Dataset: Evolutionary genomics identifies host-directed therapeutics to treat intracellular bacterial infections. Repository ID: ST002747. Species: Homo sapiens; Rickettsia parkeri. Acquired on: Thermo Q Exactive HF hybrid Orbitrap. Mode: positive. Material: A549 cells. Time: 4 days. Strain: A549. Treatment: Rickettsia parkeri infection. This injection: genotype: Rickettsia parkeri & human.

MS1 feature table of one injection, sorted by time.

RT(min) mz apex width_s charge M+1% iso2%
7.52 107.7288 2.8e5 16 - - -
7.52 124.7233 2.3e5 13 - - -
7.53 259.1778 5.8e5 12 - - -
7.53 737.3580 5.6e5 4 - - -
7.53 90.7299 5.4e5 16 - - -
7.53 73.7333 5.0e5 20 - - -
7.53 635.3771 4.2e5 10 - - -
7.53 73.7346 3.5e5 20 - - -
7.53 62.9864 3.3e5 15 - - -
7.53 64.0250 2.6e5 15 - - -
7.54 736.8568 2.0e6 10 - - -
7.54 668.8694 1.8e6 11 - - -
7.54 804.8442 1.6e6 12 - - -
7.54 277.0978 7.4e5 30 - - -
7.54 90.7317 4.5e5 12 - - -
7.54 107.7265 3.7e5 16 - - -
7.54 124.7257 2.2e5 9 - - -
7.56 90.9732 1.7e6 5 - - -
7.56 372.0462 1.1e6 19 1 17 -
7.56 160.9682 7.5e5 16 - - -
7.57 185.1147 1.1e6 33 - - -
7.57 237.0748 8.4e5 30 - - -
7.57 227.0111 5.4e5 8 - - -
7.58 226.9757 4.3e5 3 - - -
7.58 669.3712 4.2e5 12 - - -
7.58 226.9381 2.3e6 20 - - -
7.58 226.9645 2.2e6 19 - - -
7.58 226.9619 1.4e6 16 - - -
7.58 500.9054 7.6e5 10 - - -
7.58 298.0968 4.9e5 3 - - -
7.58 130.0499 4.1e5 5 - - -
7.58 362.9528 3.5e5 6 - - -
7.58 199.9905 3.2e5 14 - - -
7.58 207.0431 3.2e5 5 - - -
7.58 65.0129 3.1e5 12 - - -
7.58 250.0933 2.6e5 2 - - -
7.58 805.8460 2.4e5 8 - - -
7.59 218.1514 2.1e6 31 - - -
7.59 226.9342 8.9e5 18 - - -
7.59 157.0835 7.4e5 29 - - -
7.59 226.9721 5.2e5 10 - - -
7.59 305.0621 3.3e5 18 - - -
7.59 84.0444 2.9e5 6 - - -
7.60 274.0271 1.1e6 6 - - -
7.60 220.1672 2.7e5 16 - - -
7.60 135.0028 2.2e5 15 - - -
7.60 335.1253 3.7e5 5 - - -
7.61 161.1648 2.2e6 4 1 9 -
7.61 410.0020 3.8e5 5 - - -
7.61 216.1360 2.8e5 18 - - -
7.62 342.0147 1.0e6 5 - - -
7.62 873.3321 3.8e5 13 - - -
7.64 64.0133 3.0e5 5 - - -
7.64 64.0065 2.4e5 7 - - -
7.65 61.5227 2.1e5 5 - - -
7.65 226.8859 4.5e5 5 - - -
7.66 140.0681 6.2e5 18 - - -
7.67 154.0951 2.5e5 4 - - -
7.68 226.0449 6.0e5 5 - - -
7.69 90.9925 5.4e5 9 - - -
7.69 132.1132 3.9e5 4 - - -
7.70 129.1386 3.3e5 3 - - -
7.72 158.9720 5.1e5 5 - - -
7.73 158.9574 6.0e5 9 - - -
7.73 294.9193 2.2e5 5 - - -
7.74 139.0978 2.3e6 6 1 9 -
7.77 158.9579 4.2e5 10 - - -
7.78 322.1024 1.1e6 7 - - -
7.78 182.0811 4.1e5 10 - - -
7.78 390.0897 3.2e5 6 - - -
7.79 300.1205 4.7e5 5 - - -
7.79 226.9722 3.3e5 7 - - -
7.82 302.1110 5.8e5 6 - - -
7.82 324.0929 5.1e5 4 - - -
7.82 392.0801 4.0e5 5 - - -
7.82 308.0867 3.3e5 7 - - -
7.82 233.0872 2.9e5 7 - - -
7.82 737.3575 2.7e5 4 - - -
7.82 298.0249 2.6e5 8 - - -
7.82 170.1003 5.4e5 10 - - -
7.82 237.9732 2.4e5 9 - - -
7.82 233.1493 2.4e5 5 - - -
7.83 280.1289 5.7e5 7 - - -
7.84 72.0808 7.2e5 17 - - -
7.84 90.9610 5.4e5 6 - - -
7.84 226.8901 3.6e5 5 - - -
7.84 203.1390 3.6e5 8 - - -
7.84 230.0375 2.2e5 9 - - -
7.84 126.1365 1.4e6 9 - - -
7.84 229.1546 1.1e6 8 1 17 -
7.84 189.1233 5.4e5 9 - - -
7.84 70.0652 5.2e5 9 - - -
7.84 90.9932 4.5e5 5 - - -
7.84 80.1310 3.2e5 6 - - -
7.84 90.9706 3.0e5 4 - - -
7.85 158.9711 4.5e5 5 - - -
7.85 252.0823 3.3e5 7 - - -
7.85 227.9157 2.2e5 6 - - -
7.86 187.1132 1.4e6 7 - - -
7.86 258.1310 5.0e5 6 - - -
7.86 227.0122 4.5e5 9 - - -
7.86 220.0192 3.1e5 5 - - -
7.86 203.0526 7.6e5 4 - - -
7.86 174.0137 6.5e5 9 - - -
7.86 262.1283 6.4e5 7 - - -
7.86 144.1019 6.2e5 6 - - -
7.86 242.0009 6.1e5 7 - - -
7.86 252.0772 4.9e5 4 - - -
7.86 162.1044 4.4e5 7 - - -
7.86 296.0092 4.0e5 7 - - -
7.86 228.0219 3.7e5 9 - - -
7.86 164.1166 3.0e5 8 - - -
7.87 169.9858 7.4e5 7 - - -
7.87 158.9566 5.2e5 12 - - -
7.87 309.9885 4.7e5 5 - - -
7.87 305.9605 2.6e5 7 - - -
7.87 179.0450 2.6e5 7 - - -
7.87 163.1096 2.4e5 8 - - -
7.87 377.9760 2.2e5 7 - - -
7.88 273.0554 5.0e5 7 - - -
7.88 165.9908 3.6e5 3 - - -
7.88 104.0706 9.2e5 9 - - -
7.88 215.1391 2.3e5 8 - - -
7.89 811.3916 9.5e5 4 1 31 -
7.89 126.0219 8.0e5 5 - - -
7.89 417.1904 5.8e5 4 2 36 -
7.89 225.0346 4.2e5 4 - - -
7.89 210.9777 3.6e5 3 - - -
7.89 263.0975 3.4e5 2 - - -
7.89 271.0399 3.1e5 5 - - -
7.89 148.0038 3.0e5 6 - - -
7.89 451.1841 2.9e5 3 - - -
7.89 220.1003 2.7e5 7 - - -
7.89 230.0957 2.2e5 4 - - -
7.90 219.1338 8.1e5 3 - - -
7.90 424.2530 4.5e5 3 - - -
7.90 77.0390 2.8e5 5 - - -
7.91 379.1525 4.5e5 2 - - -
7.91 413.1462 4.3e5 2 2 54 -
7.91 368.1616 4.3e5 3 2 41 -
7.91 286.1759 2.8e5 3 - - -
7.91 603.2700 2.5e5 3 2 57 -
7.92 187.1077 1.7e6 4 1 7 -
7.92 243.0949 4.0e5 3 - - -
7.92 414.6708 3.7e5 3 2 49 -
7.93 261.1445 4.8e5 3 - - -
7.93 403.6802 3.6e5 3 2 35 -
7.93 448.6648 2.4e5 2 - - -
7.94 214.0799 4.6e5 8 - - -
7.95 144.9821 3.0e5 13 - - -
7.96 74.0964 1.8e6 3 - - -
7.96 132.1019 6.4e5 11 - - -
7.96 213.1234 5.4e5 7 1 13 -
7.97 401.2868 2.1e6 3 1 17 -
7.97 201.0158 1.9e6 5 - - -
7.97 747.9408 4.0e5 3 2 85 -
7.97 244.9797 2.9e5 6 - - -
7.97 218.0423 2.5e5 4 - - -
7.97 100.0757 1.7e6 12 - - -
7.97 222.9976 5.7e5 6 - - -
7.97 420.8846 2.9e5 5 - - -
7.98 95.0491 4.5e5 8 - - -
7.98 83.0604 4.3e5 10 - - -
7.99 260.1603 1.7e6 3 1 13 -
7.99 198.0889 5.9e5 4 - - -
7.99 98.9842 2.5e5 6 - - -
8.00 587.2557 5.7e5 4 2 51 -
8.00 282.1423 3.1e5 3 1 21 -
8.00 362.1919 2.9e5 3 - - -
8.01 283.0698 1.9e6 3 1 9 7
8.01 593.3635 7.2e5 4 2 59 -
8.01 564.8171 4.6e5 4 2 62 -
8.01 351.0570 3.8e5 3 - - -
8.01 283.1263 2.5e5 3 - - -
8.01 505.7837 2.1e5 5 2 46 -
8.02 90.9767 2.1e6 3 - - -
8.02 261.1444 2.1e6 3 1 11 -
8.02 184.0580 7.8e5 10 1 7 -
8.02 135.1015 6.5e5 10 - - -
8.02 228.0975 2.9e5 2 - - -
8.02 287.1347 2.6e5 2 - - -
8.02 168.0742 2.5e5 3 - - -
8.02 419.0443 2.3e5 3 - - -
8.02 74.0964 1.7e6 2 - - -
8.02 90.9767 1.7e6 3 - - -
8.02 169.0971 6.5e5 6 - - -
8.02 303.1451 4.7e5 6 - - -
8.02 139.0977 3.1e5 5 - - -
8.04 214.0990 5.1e5 7 - - -
8.04 77.0390 3.9e5 9 - - -
8.04 214.1050 2.3e5 6 - - -
8.04 134.0188 1.4e6 2 - - -
8.04 269.9935 3.7e5 3 - - -
8.04 513.3143 2.6e5 4 - - -
8.05 74.0965 1.6e6 6 1 6 -
8.05 280.1290 3.7e5 3 - - -
8.05 202.0064 2.7e5 2 - - -
8.05 107.0703 2.1e5 9 - - -
8.06 176.0406 1.5e6 2 - - -
8.06 72.0444 7.3e5 4 - - -
8.06 236.1632 5.9e5 3 2 20 -
8.06 285.1280 4.8e5 2 - - -
8.06 819.4168 4.1e5 2 2 81 -
8.06 247.1288 1.1e6 3 - - -
8.06 366.2276 9.8e5 3 2 39 -
8.06 170.0326 8.3e5 3 - - -
8.06 366.1285 5.3e5 2 - - -
8.06 288.1664 5.2e5 2 - - -
8.06 290.0890 3.1e5 3 - - -
8.06 316.0547 2.6e5 4 - - -
8.06 404.1376 2.3e5 2 - - -
8.07 133.0738 2.5e6 3 - - -
8.07 110.0270 1.8e6 3 - - -
8.07 344.1467 1.5e6 2 1 13 -
8.07 114.0662 1.3e6 20 - - -
8.07 189.1233 7.3e5 3 - - -
8.07 273.0123 6.5e5 7 - - -
8.07 362.1156 5.9e5 4 - - -
8.07 808.4258 5.1e5 5 - - -
8.07 211.1053 4.9e5 3 - - -
8.07 382.1554 2.7e5 2 - - -
8.07 224.2007 2.3e5 42 - - -
8.08 217.1294 6.7e5 3 - - -
8.08 248.0672 5.0e5 5 - - -
8.08 393.2492 3.1e5 3 - - -
8.08 401.2272 3.0e5 2 2 41 -
8.08 717.4049 3.0e5 4 - - -
8.08 283.1281 2.9e5 4 - - -
8.08 716.7362 2.6e5 5 - - -
8.08 268.1070 2.4e5 2 - - -
8.08 157.0775 2.2e5 2 - - -
8.09 92.0676 1.4e6 3 - - -
8.09 260.1604 8.5e5 3 - - -
8.09 365.1345 7.1e5 4 - - -
8.09 134.1003 7.1e5 3 - - -
8.09 77.0390 4.5e5 3 - - -
8.09 466.1645 3.4e5 2 - - -
8.09 132.0657 2.4e6 3 1 7 -
8.09 306.1560 1.4e6 3 1 20 -
8.09 94.0709 1.3e6 3 - - -
8.09 303.1371 3.2e5 3 - - -
8.09 284.1603 3.2e5 7 - - -
8.09 227.1002 3.0e5 4 - - -
8.09 196.1589 2.2e5 15 - - -
8.10 251.0860 7.8e5 5 - - -
8.10 205.1183 6.7e5 3 - - -
8.10 282.1425 6.7e5 2 - - -
8.10 358.1259 4.6e5 3 - - -
8.10 496.8158 4.4e5 4 2 38 -
8.10 717.0710 4.1e5 3 - - -
8.10 805.9483 3.8e5 6 1 44 -
8.10 359.2036 3.7e5 3 - - -
8.10 357.2131 3.1e5 2 - - -
8.10 373.2808 2.3e5 4 - - -
8.11 119.0685 4.7e5 17 - - -
8.11 93.0785 5.8e5 4 - - -
8.11 616.3433 2.7e5 2 - - -
8.12 533.2696 2.1e6 3 1 29 -
8.12 642.3695 1.2e6 3 2 53 -
8.12 187.1077 1.2e6 12 1 11 -
8.12 511.2876 1.2e6 3 1 26 -
8.12 555.2512 9.2e5 3 1 25 -
8.12 336.0981 7.6e5 4 1 21 -
8.12 209.0895 6.9e5 5 - - -
8.12 198.0873 5.9e5 3 - - -
8.12 351.0687 5.0e5 4 - - -
8.12 319.0736 4.4e5 5 - - -
8.12 808.9270 4.1e5 5 2 50 -
8.12 806.4496 3.7e5 6 - - -
8.12 797.4347 3.5e5 6 2 88 -
8.12 403.1684 3.0e5 3 - - -
8.12 458.3087 2.6e5 5 - - -
8.12 623.2383 2.2e5 2 - - -
8.12 314.1708 2.2e5 12 - - -
8.13 64.0159 2.5e6 2 - - -
8.13 246.1448 9.3e5 3 1 11 -
8.13 142.9481 9.2e5 15 - - -
8.13 361.2445 7.5e5 2 - - -
8.13 389.2393 6.7e5 3 - - -
8.13 132.1018 6.3e5 7 - - -
8.13 268.1265 4.3e5 2 - - -
8.13 291.1426 2.7e5 3 - - -
8.13 119.1179 2.2e5 2 - - -
8.13 433.7458 7.2e5 4 2 46 -
8.13 653.3605 6.5e5 5 2 94 -
8.13 205.0251 3.1e5 7 - - -
8.13 383.2263 2.9e5 2 - - -
8.14 664.3513 3.3e5 3 2 44 -
8.14 329.7159 2.6e5 3 - - -
8.15 77.0390 3.6e5 2 - - -
8.15 350.2102 4.5e5 5 2 58 -
8.15 281.1132 2.5e5 3 - - -
8.16 64.0159 2.2e6 4 - - -
8.16 74.0965 1.6e6 2 - - -
8.16 327.0798 1.1e6 2 1 12 -
8.16 349.0618 6.6e5 2 1 8 -
8.16 148.0604 4.1e5 2 - - -
8.16 371.0437 3.4e5 2 - - -
8.16 699.4149 3.3e5 5 - - -
8.17 292.1760 2.5e6 4 2 32 -
8.17 127.1233 7.4e5 4 - - -
8.17 77.0391 3.2e5 3 - - -
8.17 74.0601 2.4e5 3 - - -
8.18 185.1003 7.8e5 4 1 8 5
8.18 184.0581 6.0e5 6 1 8 -
8.18 583.3450 5.8e5 5 1 38 -
8.18 419.2434 4.0e5 5 1 21 -
8.18 207.0823 2.8e5 4 - - -
8.19 164.9300 8.5e5 15 - - -
8.19 260.1717 7.6e5 4 1 11 -
8.19 350.2197 6.8e5 4 1 19 -
8.19 226.9514 6.3e5 4 - - -
8.19 588.2923 4.0e5 2 2 56 -
8.19 158.9641 2.8e5 4 - - -
8.20 123.0553 2.5e6 24 - - -
8.20 100.0757 1.9e6 15 - - -
8.20 114.0914 8.7e5 24 - - -
8.20 90.9767 7.7e5 6 - - -
8.20 260.1604 7.1e5 4 1 12 -
8.20 74.0965 1.7e6 6 - - -
8.20 200.1757 1.4e6 4 1 14 -
8.20 225.1574 5.9e5 2 - - -
8.21 129.1022 9.6e5 5 1 5 -
8.21 83.0604 5.7e5 13 - - -
8.21 515.2188 5.1e5 6 1 24 -
8.21 263.0736 3.6e5 4 - - -
8.21 555.3615 2.6e5 7 1 36 -
8.21 198.1765 2.3e5 20 - - -
8.22 64.0159 1.6e6 3 - - -
8.22 121.0688 8.0e5 1 - - -
8.22 214.0989 7.2e5 3 - - -
8.22 214.1016 6.4e5 11 - - -
8.22 77.0391 3.9e5 6 - - -
8.22 214.1461 2.4e5 7 - - -
8.23 134.0973 5.4e5 4 - - -
8.23 186.1488 4.0e5 3 - - -
8.24 239.1002 2.1e6 5 1 10 -
8.24 197.0897 1.1e6 2 1 7 -
8.24 189.1234 1.1e6 4 1 8 -
8.24 246.1448 8.6e5 3 1 11 -
8.24 359.2651 7.4e5 5 1 22 -
8.24 389.2143 5.7e5 3 - - -
8.24 268.1267 4.2e5 2 - - -
8.24 457.2444 4.0e5 5 1 30 -
8.24 329.2182 3.2e5 5 - - -
8.24 292.1267 2.9e5 6 - - -
8.24 283.9883 2.9e5 4 - - -
8.24 206.1021 2.6e5 4 - - -
8.24 214.1052 2.5e5 11 - - -
8.24 164.0294 2.3e6 4 1 4 -
8.24 305.0696 5.9e5 3 - - -
8.24 579.2960 5.5e5 5 1 30 -
8.24 84.0444 4.5e5 5 - - -
8.24 340.1481 2.4e5 3 - - -
8.25 142.0475 4.8e5 3 - - -
8.26 269.1608 1.7e6 4 1 12 -
8.26 406.1319 1.6e6 3 1 16 -
8.26 205.1183 7.2e5 3 - - -
8.26 332.1216 3.9e5 3 - - -
8.26 291.0824 3.3e5 3 - - -
8.26 290.1821 2.6e5 4 - - -
8.26 382.2445 2.6e5 3 - - -
8.26 298.0039 2.5e5 5 - - -
8.26 384.1499 2.2e5 4 - - -
8.27 310.1397 1.5e6 3 1 17 -
8.27 314.1378 2.9e5 2 - - -
8.27 351.0689 2.4e5 3 - - -
8.27 195.0798 1.1e6 3 - - -
8.27 373.2808 3.6e5 4 1 24 -
8.27 291.0948 2.8e5 3 - - -
8.27 203.1139 2.2e5 3 - - -
8.28 156.9637 8.0e5 10 - - -
8.28 330.1395 5.4e5 3 - - -
8.28 279.6861 5.1e5 4 2 48 -
8.28 262.1284 4.3e5 3 - - -
8.28 271.1483 2.8e5 6 - - -
8.28 196.1590 2.4e5 11 - - -
8.29 278.1169 8.3e5 3 1 13 -
8.29 244.1291 3.9e5 4 - - -
8.29 603.8104 2.4e5 6 2 65 -
8.29 214.1001 5.8e5 10 - - -
8.30 590.2909 6.1e5 3 1 29 -
8.31 156.0930 2.3e6 3 1 6 5
8.31 270.1448 2.3e6 6 - - -
8.31 64.0159 1.7e6 4 - - -
8.31 269.1118 8.9e5 4 1 14 -
8.31 316.2343 6.5e5 4 - - -
8.31 90.9767 5.6e5 6 - - -
8.31 391.2368 2.9e5 5 - - -
8.31 330.1660 2.5e5 3 - - -
8.31 196.1610 2.2e5 11 - - -
8.31 112.0870 2.3e6 5 1 6 -
8.31 95.0604 4.7e5 5 - - -
8.31 657.2350 3.9e5 5 1 22 -
8.31 343.1977 2.7e5 5 - - -
8.31 422.2014 2.3e5 3 - - -
8.32 430.3024 9.9e5 4 1 25 -
8.32 132.1019 6.5e5 37 1 9 -
8.32 342.1660 5.1e5 7 - - -
8.32 318.1660 4.6e5 2 1 19 -
